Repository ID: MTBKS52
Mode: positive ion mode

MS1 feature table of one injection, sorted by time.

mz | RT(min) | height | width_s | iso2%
114.015 | 13.79 | 1.2e1 | 5 | -
570.485 | 13.79 | 8.4e0 | 4 | -
400.843 | 13.79 | 4.5e0 | 4 | -
532.485 | 13.80 | 8.1e0 | 6 | -
141.967 | 13.82 | 8.7e1 | 5 | -
126.971 | 13.83 | 9.1e0 | 4 | -
110.020 | 13.85 | 7.4e1 | 51 | -
564.535 | 13.85 | 1.2e1 | 6 | -
139.036 | 13.85 | 7.1e0 | 6 | -
195.997 | 13.86 | 3.7e1 | 8 | -
624.671 | 13.86 | 1.7e1 | 5 | -
108.027 | 13.86 | 1.2e1 | 4 | -
602.550 | 13.86 | 9.2e0 | 6 | -
143.961 | 13.88 | 7.2e1 | 11 | -
140.995 | 13.90 | 5.2e1 | 5 | -
144.989 | 13.91 | 2.8e1 | 5 | -
492.426 | 13.91 | 1.4e1 | 5 | -
101.073 | 13.92 | 4.2e1 | 9 | -
158.962 | 13.93 | 4.1e1 | 6 | -
143.966 | 13.95 | 7.6e1 | 5 | -
112.514 | 13.95 | 3.6e1 | 8 | -
620.643 | 13.95 | 1.1e1 | 4 | -
174.952 | 13.95 | 7.1e0 | 7 | -
606.554 | 13.96 | 1.7e1 | 5 | -
196.000 | 13.97 | 3.2e1 | 5 | -
624.646 | 13.97 | 1.0e1 | 5 | -
145.957 | 13.98 | 3.6e1 | 7 | -
224.996 | 13.98 | 3.2e1 | 5 | -
130.971 | 13.98 | 1.1e1 | 6 | -
114.015 | 13.99 | 1.9e1 | 7 | -
438.389 | 13.99 | 1.3e1 | 3 | -
115.964 | 13.99 | 1.2e1 | 7 | -
110.522 | 13.99 | 9.1e0 | 4 | -
602.541 | 13.99 | 1.3e1 | 4 | -
109.018 | 13.99 | 7.1e0 | 6 | -
241.887 | 14.00 | 3.8e1 | 9 | -
492.459 | 14.00 | 2.1e1 | 4 | -
592.625 | 14.01 | 1.6e1 | 6 | -
115.960 | 14.01 | 9.4e0 | 5 | -
139.991 | 14.02 | 7.2e1 | 8 | -
140.995 | 14.03 | 5.5e1 | 5 | -
656.633 | 14.03 | 1.0e1 | 4 | -
617.412 | 14.03 | 9.1e0 | 4 | -
644.577 | 14.03 | 8.1e0 | 4 | -
108.015 | 14.05 | 8.9e0 | 6 | -
524.495 | 14.06 | 1.5e1 | 4 | -
112.517 | 14.07 | 5.8e1 | 4 | -
101.073 | 14.07 | 3.8e1 | 11 | -
158.969 | 14.08 | 3.8e1 | 5 | -
179.003 | 14.08 | 1.5e1 | 4 | -
137.962 | 14.08 | 1.4e1 | 3 | -
100.013 | 14.09 | 1.9e1 | 5 | -
144.982 | 14.10 | 2.5e1 | 3 | -
188.978 | 14.10 | 1.4e1 | 5 | -
651.647 | 14.10 | 6.1e0 | 4 | -
143.962 | 14.11 | 7.1e1 | 8 | -
195.993 | 14.12 | 3.0e1 | 12 | -
125.975 | 14.12 | 1.3e1 | 4 | -
579.562 | 14.12 | 1.2e1 | 4 | -
100.510 | 14.13 | 7.5e1 | 13 | -
518.442 | 14.13 | 1.7e1 | 5 | -
465.376 | 14.14 | 1.0e1 | 3 | -
100.015 | 14.16 | 2.5e1 | 3 | -
496.472 | 14.17 | 2.2e1 | 6 | -
111.522 | 14.18 | 8.3e1 | 18 | -
113.017 | 14.18 | 5.6e1 | 19 | -
578.590 | 14.18 | 3.0e1 | 7 | -
551.572 | 14.18 | 1.1e1 | 5 | -
154.971 | 14.19 | 4.2e1 | 10 | -
573.522 | 14.19 | 8.1e0 | 5 | -
100.009 | 14.20 | 2.1e1 | 7 | -
146.974 | 14.20 | 1.6e1 | 4 | -
256.895 | 14.20 | 1.6e1 | 4 | -
752.498 | 14.20 | 1.1e1 | 4 | -
594.604 | 14.21 | 2.7e1 | 3 | -
113.965 | 14.22 | 1.9e1 | 4 | -
143.963 | 14.23 | 7.3e1 | 6 | -
596.573 | 14.23 | 1.7e1 | 6 | -
648.614 | 14.23 | 1.5e1 | 4 | -
656.634 | 14.23 | 5.1e0 | 3 | -
101.072 | 14.24 | 4.7e1 | 4 | -
443.310 | 14.24 | 2.3e1 | 4 | -
113.970 | 14.24 | 2.1e1 | 6 | -
452.395 | 14.24 | 1.4e1 | 4 | -
153.964 | 14.24 | 1.2e1 | 3 | -
606.539 | 14.24 | 1.1e1 | 5 | -
243.892 | 14.26 | 3.6e1 | 5 | -
141.012 | 14.27 | 2.3e1 | 5 | -
549.521 | 14.27 | 1.1e1 | 6 | -
673.408 | 14.27 | 1.5e1 | 4 | -
524.575 | 14.27 | 1.2e1 | 2 | -
113.019 | 14.28 | 4.8e1 | 3 | -
484.449 | 14.28 | 1.2e1 | 6 | -
522.488 | 14.29 | 2.5e1 | 5 | -
421.332 | 14.29 | 1.0e1 | 4 | -
284.903 | 14.30 | 4.9e1 | 4 | -
114.014 | 14.30 | 1.8e1 | 5 | -
101.509 | 14.30 | 1.3e1 | 15 | -
124.960 | 14.30 | 5.1e0 | 4 | -
100.511 | 14.31 | 6.7e1 | 21 | -
145.947 | 14.31 | 2.0e1 | 4 | -
490.437 | 14.31 | 1.9e1 | 4 | -
482.449 | 14.32 | 2.4e1 | 5 | -
100.017 | 14.32 | 2.2e1 | 7 | -
546.490 | 14.32 | 2.0e1 | 4 | -
480.449 | 14.33 | 3.8e1 | 3 | -
487.367 | 14.33 | 3.5e1 | 3 | -
488.357 | 14.34 | 1.5e1 | 5 | -
110.515 | 14.36 | 9.9e0 | 7 | -
526.555 | 14.37 | 2.2e1 | 5 | -
491.441 | 14.37 | 1.3e1 | 7 | -
153.952 | 14.37 | 1.1e1 | 8 | -
101.507 | 14.38 | 1.4e1 | 3 | -
112.518 | 14.39 | 5.0e1 | 6 | -
158.967 | 14.39 | 4.2e1 | 8 | -
145.963 | 14.39 | 3.5e1 | 9 | -
100.016 | 14.39 | 1.8e1 | 7 | -
575.399 | 14.39 | 1.1e1 | 5 | -
146.972 | 14.39 | 1.0e1 | 4 | -
341.242 | 14.41 | 8.1e0 | 4 | -
634.608 | 14.42 | 2.8e1 | 4 | -
183.960 | 14.42 | 2.8e1 | 3 | -
509.461 | 14.42 | 1.6e1 | 5 | -
443.336 | 14.43 | 4.1e1 | 10 | -
602.556 | 14.43 | 2.6e1 | 4 | -
510.479 | 14.43 | 2.5e1 | 4 | -
555.540 | 14.43 | 1.0e1 | 4 | -
566.565 | 14.44 | 3.6e1 | 5 | -
391.288 | 14.44 | 6.3e0 | 5 | -
452.435 | 14.45 | 2.1e1 | 4 | -
675.691 | 14.45 | 1.0e1 | 5 | -
534.505 | 14.46 | 3.2e1 | 5 | -
538.548 | 14.46 | 3.2e1 | 6 | -
112.520 | 14.48 | 5.1e1 | 8 | -
464.430 | 14.48 | 1.6e1 | 4 | -
101.071 | 14.49 | 5.2e1 | 11 | -
188.978 | 14.49 | 1.7e1 | 3 | -
154.973 | 14.50 | 3.4e1 | 4 | -
510.493 | 14.50 | 2.9e1 | 5 | -
147.962 | 14.50 | 1.2e1 | 4 | -
399.280 | 14.51 | 1.8e1 | 4 | -
472.508 | 14.52 | 9.1e0 | 2 | -
647.645 | 14.53 | 1.4e1 | 4 | -
484.462 | 14.54 | 3.0e1 | 4 | -
612.660 | 14.55 | 1.2e1 | 8 | -
630.593 | 14.56 | 2.5e1 | 4 | -
142.997 | 14.56 | 2.2e1 | 3 | -
615.405 | 14.57 | 8.1e0 | 5 | -
196.006 | 14.58 | 8.1e0 | 3 | -
550.533 | 14.59 | 4.4e1 | 5 | -
284.912 | 14.59 | 4.3e1 | 4 | -
224.984 | 14.59 | 2.9e1 | 7 | -
139.990 | 14.60 | 6.5e1 | 7 | -
508.484 | 14.60 | 4.6e1 | 4 | -
556.512 | 14.62 | 2.3e1 | 5 | -
256.265 | 14.63 | 2.1e1 | 5 | -
113.972 | 14.63 | 1.5e1 | 5 | -
101.512 | 14.64 | 1.1e1 | 3 | -
530.460 | 14.65 | 2.6e1 | 3 | -
185.986 | 14.65 | 1.9e1 | 5 | -
563.565 | 14.65 | 1.8e1 | 5 | -
614.548 | 14.65 | 1.5e1 | 8 | -
112.523 | 14.65 | 4.6e1 | 6 | -
553.547 | 14.66 | 2.4e1 | 6 | -
498.535 | 14.66 | 1.8e1 | 4 | -
141.981 | 14.68 | 4.5e1 | 5 | -
645.638 | 14.70 | 1.8e1 | 2 | -
732.379 | 14.70 | 1.7e1 | 6 | -
141.956 | 14.71 | 5.0e1 | 6 | -
621.603 | 14.71 | 2.5e1 | 5 | -
110.023 | 14.71 | 5.9e1 | 4 | -
548.514 | 14.71 | 4.8e1 | 4 | -
313.909 | 14.71 | 2.5e1 | 8 | -
551.513 | 14.71 | 1.8e1 | 4 | -
111.520 | 14.72 | 8.4e1 | 4 | -
540.534 | 14.72 | 3.2e1 | 6 | -
660.652 | 14.72 | 2.6e1 | 5 | -
621.690 | 14.72 | 1.2e1 | 5 | -
480.460 | 14.73 | 4.6e1 | 4 | -
112.516 | 14.73 | 3.9e1 | 4 | -
145.963 | 14.73 | 2.8e1 | 5 | -
115.966 | 14.73 | 1.2e1 | 7 | -
140.999 | 14.74 | 4.7e1 | 4 | -
528.577 | 14.75 | 1.1e1 | 4 | -
524.523 | 14.76 | 5.3e1 | 5 | -
383.182 | 14.76 | 3.1e1 | 6 | -
568.550 | 14.76 | 4.4e1 | 6 | -
650.649 | 14.76 | 3.1e1 | 3 | -
623.594 | 14.76 | 1.5e1 | 3 | -
165.987 | 14.77 | 1.4e1 | 5 | -
638.611 | 14.78 | 2.9e1 | 5 | -
617.550 | 14.78 | 2.2e1 | 6 | -
487.308 | 14.78 | 1.5e1 | 3 | -
499.502 | 14.78 | 1.5e1 | 4 | -
562.530 | 14.79 | 5.4e1 | 8 | -
548.537 | 14.79 | 5.2e1 | 5 | -
480.453 | 14.79 | 4.5e1 | 5 | -
605.590 | 14.79 | 1.9e1 | 6 | -
508.473 | 14.80 | 6.1e1 | 4 | -
623.628 | 14.80 | 2.6e1 | 7 | -
114.013 | 14.80 | 1.6e1 | 10 | -
624.594 | 14.81 | 2.5e1 | 6 | -
100.014 | 14.81 | 2.5e1 | 16 | -
539.508 | 14.81 | 2.0e1 | 7 | -
640.648 | 14.81 | 1.5e1 | 4 | -
596.597 | 14.82 | 3.4e1 | 4 | -
644.612 | 14.83 | 3.8e1 | 5 | -
636.628 | 14.83 | 3.4e1 | 5 | -
574.503 | 14.83 | 2.6e1 | 5 | -
502.438 | 14.83 | 1.7e1 | 5 | -
141.959 | 14.84 | 7.4e1 | 3 | -
548.509 | 14.85 | 6.8e1 | 7 | -
606.583 | 14.85 | 4.7e1 | 4 | -
537.487 | 14.86 | 1.9e1 | 2 | -
113.966 | 14.86 | 1.6e1 | 5 | -
110.019 | 14.87 | 6.7e1 | 7 | -
482.464 | 14.87 | 5.1e1 | 3 | -
476.413 | 14.87 | 2.6e1 | 6 | -
513.510 | 14.87 | 1.7e1 | 5 | -
241.890 | 14.88 | 5.3e1 | 5 | -
243.887 | 14.88 | 4.9e1 | 5 | -
565.550 | 14.88 | 2.9e1 | 5 | -
552.549 | 14.89 | 7.2e1 | 7 | -
656.601 | 14.89 | 2.3e1 | 4 | -
100.011 | 14.91 | 2.6e1 | 5 | -
564.557 | 14.92 | 7.8e1 | 11 | -
674.690 | 14.92 | 2.2e1 | 4 | -
692.702 | 14.92 | 1.9e1 | 4 | -
587.525 | 14.92 | 1.8e1 | 6 | -
622.631 | 14.92 | 6.2e1 | 5 | -
512.553 | 14.92 | 3.8e1 | 4 | -
500.499 | 14.92 | 2.3e1 | 4 | -
588.533 | 14.93 | 4.9e1 | 4 | -
553.532 | 14.94 | 3.2e1 | 6 | -
589.555 | 14.94 | 3.1e1 | 6 | -
668.620 | 14.95 | 2.2e1 | 3 | -
700.670 | 14.95 | 2.0e1 | 7 | -
600.532 | 14.96 | 2.9e1 | 5 | -
110.518 | 14.96 | 1.7e1 | 3 | -
494.479 | 14.97 | 6.9e1 | 4 | -
542.525 | 14.97 | 3.1e1 | 3 | -
541.536 | 14.97 | 2.4e1 | 5 | -
568.579 | 14.98 | 7.8e1 | 4 | -
560.517 | 14.98 | 6.6e1 | 4 | -
470.463 | 14.98 | 3.4e1 | 3 | -
580.583 | 14.98 | 7.3e1 | 8 | -
528.565 | 14.98 | 2.3e1 | 4 | -
146.969 | 14.98 | 1.5e1 | 5 | -
144.982 | 14.99 | 6.1e1 | 9 | -
499.501 | 14.99 | 2.6e1 | 6 | -
538.538 | 15.00 | 7.9e1 | 5 | -
554.575 | 15.00 | 5.5e1 | 4 | -
610.595 | 15.00 | 4.4e1 | 4 | -
704.673 | 15.00 | 1.5e1 | 4 | -
497.486 | 15.01 | 3.2e1 | 7 | -
642.594 | 15.02 | 3.7e1 | 3 | -
631.603 | 15.02 | 2.1e1 | 5 | -
457.325 | 15.02 | 1.9e1 | 4 | -
472.466 | 15.04 | 1.8e1 | 4 | -
544.468 | 15.05 | 3.5e1 | 6 | -
603.603 | 15.05 | 2.7e1 | 5 | -
605.565 | 15.06 | 4.0e1 | 4 | -
527.502 | 15.06 | 3.0e1 | 4 | -
115.967 | 15.06 | 2.9e1 | 9 | -
101.510 | 15.07 | 3.4e1 | 6 | -
101.015 | 15.07 | 3.2e1 | 7 | -
623.649 | 15.08 | 3.8e1 | 5 | -
114.017 | 15.09 | 3.7e1 | 3 | -
110.521 | 15.09 | 2.8e1 | 10 | -
581.567 | 15.09 | 3.9e1 | 4 | -
639.614 | 15.09 | 2.8e1 | 5 | -
604.579 | 15.10 | 8.6e1 | 5 | -
672.637 | 15.10 | 4.9e1 | 13 | -
559.359 | 15.10 | 3.1e1 | 3 | -
113.518 | 15.10 | 2.4e1 | 8 | -
109.520 | 15.10 | 1.4e1 | 7 | -
608.606 | 15.11 | 8.1e1 | 2 | -
541.558 | 15.13 | 3.9e1 | 5 | -
513.496 | 15.14 | 2.9e1 | 6 | -
165.998 | 15.14 | 3.2e1 | 4 | -
572.481 | 15.14 | 2.6e1 | 5 | -
100.016 | 15.15 | 6.7e1 | 8 | -
146.983 | 15.15 | 4.5e1 | 12 | -
526.530 | 15.16 | 7.8e1 | 3 | -
650.675 | 15.16 | 6.2e1 | 5 | -
686.628 | 15.16 | 2.2e1 | 6 | -
113.521 | 15.16 | 2.1e1 | 4 | -
618.599 | 15.17 | 8.0e1 | 11 | -
702.735 | 15.17 | 2.0e1 | 4 | -
563.525 | 15.18 | 4.6e1 | 5 | -
656.677 | 15.18 | 2.9e1 | 3 | -
302.898 | 15.18 | 2.5e1 | 5 | -
482.462 | 15.19 | 6.7e1 | 6 | -
492.464 | 15.19 | 5.7e1 | 6 | -
637.653 | 15.19 | 4.2e1 | 4 | -
567.552 | 15.20 | 4.5e1 | 4 | -
103.956 | 15.20 | 2.3e1 | 5 | -
561.514 | 15.20 | 4.9e1 | 4 | -
369.275 | 15.20 | 2.4e1 | 3 | -
111.324 | 15.20 | 1.7e1 | 10 | -
111.279 | 15.21 | 2.7e1 | 19 | -
660.649 | 15.22 | 5.3e1 | 9 | -
158.972 | 15.22 | 3.8e1 | 7 | -
289.903 | 15.22 | 2.1e1 | 6 | -
634.618 | 15.23 | 7.7e1 | 5 | -
614.572 | 15.23 | 5.6e1 | 5 | -
686.657 | 15.23 | 3.5e1 | 3 | -
492.451 | 15.24 | 4.3e1 | 6 | -
221.999 | 15.24 | 1.5e1 | 3 | -
454.434 | 15.25 | 3.4e1 | 8 | -
101.007 | 15.25 | 3.3e1 | 4 | -
587.546 | 15.25 | 3.2e1 | 4 | -
581.590 | 15.25 | 5.6e1 | 4 | -
485.514 | 15.25 | 2.2e1 | 5 | -
484.482 | 15.26 | 5.4e1 | 4 | -
243.884 | 15.26 | 5.2e1 | 5 | -
672.621 | 15.26 | 4.7e1 | 4 | -
714.658 | 15.26 | 2.0e1 | 4 | -
369.307 | 15.27 | 4.8e1 | 4 | -
483.453 | 15.27 | 2.5e1 | 4 | -
702.636 | 15.28 | 2.9e1 | 5 | -
705.672 | 15.28 | 1.5e1 | 5 | -
551.528 | 15.29 | 7.1e1 | 8 | -
674.656 | 15.29 | 5.6e1 | 6 | -
600.637 | 15.29 | 2.2e1 | 7 | -
662.634 | 15.31 | 5.7e1 | 5 | -
243.890 | 15.31 | 5.0e1 | 3 | -
575.554 | 15.31 | 3.7e1 | 4 | -
101.014 | 15.31 | 3.7e1 | 5 | -
142.989 | 15.31 | 3.2e1 | 4 | -
156.993 | 15.31 | 1.6e1 | 3 | -
616.590 | 15.31 | 6.3e1 | 5 | -
658.638 | 15.31 | 4.6e1 | 5 | -
100.015 | 15.32 | 6.6e1 | 14 | -
623.630 | 15.32 | 4.3e1 | 4 | -
632.615 | 15.33 | 7.7e1 | 6 | -
591.564 | 15.33 | 6.1e1 | 5 | -
101.507 | 15.33 | 4.3e1 | 5 | -
672.648 | 15.34 | 3.8e1 | 5 | -
677.672 | 15.34 | 3.5e1 | 5 | -
518.457 | 15.35 | 6.2e1 | 5 | -
114.016 | 15.35 | 4.0e1 | 6 | -
101.511 | 15.36 | 3.8e1 | 5 | -
145.954 | 15.36 | 5.6e1 | 6 | -
635.631 | 15.37 | 5.2e1 | 9 | -
528.496 | 15.37 | 3.5e1 | 5 | -
490.450 | 15.37 | 2.5e1 | 3 | -
505.420 | 15.37 | 2.2e1 | 4 | -
563.520 | 15.38 | 4.2e1 | 4 | -
662.653 | 15.39 | 8.0e1 | 3 | -
600.547 | 15.39 | 6.9e1 | 4 | -
187.987 | 15.39 | 2.6e1 | 6 | -
632.610 | 15.40 | 8.4e1 | 4 | -
542.554 | 15.40 | 6.0e1 | 4 | -
614.568 | 15.40 | 5.9e1 | 8 | -
484.491 | 15.41 | 6.8e1 | 6 | -
511.485 | 15.41 | 5.2e1 | 6 | -
561.506 | 15.41 | 4.8e1 | 5 | -
468.457 | 15.41 | 4.1e1 | 4 | -
471.326 | 15.42 | 3.1e1 | 6 | -
697.595 | 15.42 | 1.5e1 | 5 | -
591.565 | 15.42 | 6.2e1 | 3 | -
652.655 | 15.42 | 5.7e1 | 8 | -
649.648 | 15.43 | 5.0e1 | 6 | -
659.648 | 15.43 | 4.2e1 | 5 | -
529.530 | 15.43 | 2.4e1 | 4 | -
626.605 | 15.44 | 5.5e1 | 6 | -
654.623 | 15.44 | 4.3e1 | 4 | -
651.694 | 15.44 | 2.9e1 | 4 | -
154.995 | 15.45 | 2.5e1 | 4 | -
636.635 | 15.46 | 8.6e1 | 4 | -
241.889 | 15.46 | 4.4e1 | 4 | -
504.445 | 15.46 | 4.2e1 | 8 | -
535.492 | 15.47 | 4.9e1 | 5 | -
688.658 | 15.47 | 4.7e1 | 4 | -
567.561 | 15.47 | 8.1e1 | 7 | -
658.634 | 15.48 | 6.6e1 | 4 | -
585.473 | 15.48 | 3.1e1 | 6 | -
626.534 | 15.48 | 2.7e1 | 4 | -
553.545 | 15.49 | 8.4e1 | 11 | -
471.340 | 15.49 | 2.7e1 | 4 | -
111.280 | 15.49 | 1.7e1 | 7 | -
633.615 | 15.50 | 4.9e1 | 4 | -
243.882 | 15.50 | 3.2e1 | 5 | -
482.472 | 15.51 | 7.6e1 | 6 | -
539.521 | 15.51 | 6.5e1 | 4 | -
569.563 | 15.51 | 5.0e1 | 6 | -
611.605 | 15.51 | 4.2e1 | 4 | -
629.583 | 15.51 | 3.7e1 | 6 | -
525.524 | 15.52 | 7.5e1 | 7 | -
187.993 | 15.52 | 1.6e1 | 4 | -
105.958 | 15.53 | 1.1e1 | 5 | -
644.606 | 15.53 | 6.7e1 | 4 | -
635.648 | 15.53 | 5.2e1 | 4 | -
728.709 | 15.53 | 3.0e1 | 4 | -
478.426 | 15.53 | 2.9e1 | 4 | -
671.630 | 15.53 | 2.8e1 | 6 | -
487.365 | 15.53 | 2.3e1 | 4 | -
103.952 | 15.53 | 1.3e1 | 4 | -
498.503 | 15.54 | 7.6e1 | 4 | -
